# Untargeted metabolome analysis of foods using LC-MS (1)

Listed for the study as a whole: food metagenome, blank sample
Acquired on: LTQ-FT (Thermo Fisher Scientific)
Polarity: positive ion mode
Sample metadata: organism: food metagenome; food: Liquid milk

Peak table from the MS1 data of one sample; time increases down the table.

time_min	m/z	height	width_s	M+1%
9.63	751.769	3.7e4	23	-
9.63	745.536	3.7e4	20	-
9.63	789.163	3.2e4	8	-
9.63	559.448	3.1e4	22	-
9.63	519.584	3.0e4	23	68
9.63	441.929	2.7e4	12	-
9.63	368.282	2.6e4	11	-
9.66	280.993	3.4e5	19	8
9.66	964.821	1.1e5	25	-
9.66	690.493	1.1e5	10	-
9.66	613.775	1.1e5	17	-
9.66	962.240	1.0e5	25	-
9.66	750.201	1.0e5	23	-
9.66	519.210	8.5e4	25	31
9.66	192.062	8.4e4	22	-
9.66	552.402	7.6e4	17	-
9.66	213.018	6.8e4	17	-
9.66	208.039	5.8e4	20	-
9.66	394.973	5.7e4	20	-
9.66	296.970	5.5e4	7	-
9.66	281.994	5.2e4	17	-
9.66	394.573	5.1e4	15	-
9.66	394.580	5.0e4	13	-
9.66	423.955	4.7e4	8	-
9.66	424.924	4.5e4	10	-
9.66	845.073	3.4e4	25	-
9.66	840.139	3.2e4	22	-
9.66	467.927	2.7e4	8	-
9.68	690.507	1.2e5	17	-
9.68	613.786	1.2e5	17	-
9.68	614.738	9.7e4	25	-
9.68	424.931	6.8e4	10	-
9.68	394.577	6.3e4	14	-
9.68	197.041	5.0e4	25	-
9.68	847.063	5.0e4	25	-
9.68	1343.872	4.5e4	20	-
9.68	460.339	4.4e4	10	-
9.68	615.790	4.3e4	25	-
9.68	502.188	4.2e4	10	-
9.68	410.951	4.0e4	6	-
9.68	1129.401	3.3e4	23	-
9.68	480.489	3.3e4	25	-
9.68	518.088	3.2e4	26	-
9.68	208.038	3.1e4	22	-
9.68	613.862	3.0e4	7	-
9.68	480.168	2.9e4	22	-
9.68	960.955	2.8e4	26	-
9.70	266.017	6.5e4	9	-
9.70	483.904	3.6e4	7	-
9.73	424.944	3.3e4	6	-
9.73	394.589	2.9e4	9	-
9.75	690.530	6.5e4	6	-
9.75	613.803	6.1e4	17	-
9.75	789.173	4.6e4	6	-
9.75	920.692	2.7e4	14	-
9.77	613.811	4.9e4	9	-
9.77	552.429	3.3e4	20	-
9.77	394.597	2.8e4	17	-
9.77	424.949	2.7e4	8	-
10.56	258.899	5.0e4	7	-
10.59	446.888	4.3e4	19	-
10.59	582.863	4.1e4	16	-
10.59	650.850	3.1e4	15	-
10.62	598.837	8.5e4	15	12
10.62	734.812	4.9e4	16	-
10.62	514.875	4.4e4	16	-
10.62	954.751	3.2e4	15	-
10.62	870.787	3.0e4	13	-
10.65	682.799	1.2e5	15	11
10.65	750.786	1.0e5	15	-
10.65	530.850	1.0e5	14	-
10.65	986.698	8.4e4	13	25
10.65	818.773	7.9e4	15	13
10.65	666.825	7.2e4	15	-
10.65	274.873	5.2e4	8	-
10.65	886.761	4.9e4	15	-
10.65	378.900	4.6e4	18	-
10.65	1038.713	4.2e4	13	-
10.65	802.800	3.5e4	16	-
10.65	800.755	2.9e4	10	69
10.67	630.785	1.8e5	13	7
10.67	614.811	1.7e5	14	-
10.67	766.760	1.6e5	13	19
10.67	850.721	1.4e5	13	23
10.67	934.684	1.3e5	11	26
10.67	834.748	1.3e5	13	15
10.67	478.836	1.1e5	14	-
10.67	902.736	9.6e4	13	21
10.67	462.862	9.1e4	16	-
10.67	1002.672	9.1e4	11	34
10.67	1070.660	7.0e4	11	24
10.67	1086.634	7.0e4	10	43
10.67	970.724	6.5e4	15	23
10.67	310.913	6.5e4	16	-
10.67	1054.687	6.4e4	13	24
10.67	242.925	5.3e4	19	-
10.67	774.747	4.4e4	8	-
10.67	1154.622	4.1e4	11	42
10.67	740.753	4.0e4	10	56
10.67	1170.596	3.5e4	10	-
10.67	706.760	3.4e4	10	60
10.67	748.740	3.4e4	10	71
10.67	732.766	3.3e4	10	49
10.67	900.691	3.3e4	10	-
10.67	816.728	3.2e4	13	74
10.67	884.716	3.2e4	10	64
10.67	824.715	3.0e4	12	-
10.67	858.709	3.0e4	10	-
10.67	859.708	2.9e4	10	-
10.67	808.742	2.9e4	10	-
10.67	672.767	2.9e4	8	-
10.67	842.735	2.9e4	10	84
10.67	825.714	2.9e4	10	-
10.67	960.691	2.9e4	8	-
10.67	875.682	2.8e4	10	-
10.67	680.753	2.7e4	10	-
10.67	757.727	2.6e4	8	-
10.70	782.734	1.8e5	13	15
10.70	698.772	1.8e5	14	9
10.70	714.747	1.7e5	11	20
10.70	562.797	1.5e5	12	-
10.70	866.696	1.4e5	11	24
10.70	546.823	1.4e5	14	7
10.70	798.708	1.4e5	11	21
10.70	918.709	1.2e5	11	21
10.70	410.848	1.1e5	33	-
10.70	326.887	1.1e5	32	-
10.70	394.874	1.0e5	14	-
10.70	258.899	9.0e4	12	-
10.70	1018.646	8.7e4	10	36
10.70	882.670	8.6e4	9	25
10.70	950.658	7.1e4	11	30
10.70	966.633	5.3e4	9	-
10.70	746.695	5.2e4	9	-
10.70	1102.608	4.8e4	10	30
10.70	564.795	4.8e4	11	-
10.70	648.757	4.6e4	11	-
10.70	1034.620	4.5e4	9	31
10.70	1138.649	3.7e4	13	47
10.70	901.691	3.5e4	8	41
10.70	764.715	3.3e4	9	78
10.70	1122.674	3.3e4	15	25
10.70	790.721	3.2e4	8	81
10.70	616.809	2.9e4	14	-
10.70	412.846	2.9e4	35	-
10.70	480.834	2.9e4	14	-
10.70	1118.581	2.8e4	8	-
10.70	722.734	2.8e4	10	-
10.70	900.644	2.8e4	11	-
10.70	832.702	2.7e4	10	-
10.70	756.726	2.6e4	11	-
10.70	908.677	2.6e4	6	-
10.77	872.653	6.4e4	12	23
10.77	704.729	5.8e4	12	-
10.77	772.717	5.7e4	12	-
10.77	690.523	5.3e4	9	-
10.77	688.755	4.4e4	10	-
10.77	1008.628	4.2e4	12	-
10.77	924.666	4.0e4	12	-
10.77	756.743	3.3e4	9	-
10.77	604.794	3.2e4	12	-
10.77	570.752	2.8e4	10	-
10.77	1092.590	2.7e4	13	-
10.77	1381.003	2.7e4	14	-
10.80	652.715	8.7e4	12	-
10.80	720.703	8.6e4	12	20
10.80	568.754	8.4e4	12	-
10.80	636.742	8.2e4	12	-
10.80	552.780	7.3e4	12	-
10.80	484.792	7.0e4	10	-
10.80	788.690	6.8e4	12	-
10.80	500.766	6.6e4	12	-
10.80	736.677	5.6e4	12	-
10.80	620.767	5.1e4	12	-
10.80	400.831	4.5e4	10	-
10.80	536.806	4.4e4	10	-
10.80	940.641	4.3e4	12	-
10.80	280.830	4.0e4	9	-
10.80	956.615	4.0e4	12	-
10.80	468.818	3.9e4	9	-
10.80	810.621	3.8e4	9	-
10.80	946.596	3.5e4	7	-
10.80	862.635	3.4e4	7	-
10.80	586.726	3.3e4	10	-
10.80	778.674	3.1e4	7	-
10.80	710.685	3.1e4	7	-
10.80	1014.585	3.0e4	7	-
10.80	806.662	2.9e4	12	-
10.80	930.623	2.8e4	7	-
10.80	738.675	2.8e4	10	-
10.80	448.753	2.6e4	10	-
10.82	584.728	7.6e4	12	-
10.82	416.805	6.8e4	10	-
10.82	668.690	5.9e4	13	-
10.82	348.817	5.3e4	12	-
10.82	432.779	4.7e4	10	-
10.82	590.684	4.3e4	7	-
10.82	600.702	4.2e4	12	-
10.82	794.646	4.2e4	7	-
10.82	840.704	4.1e4	10	-
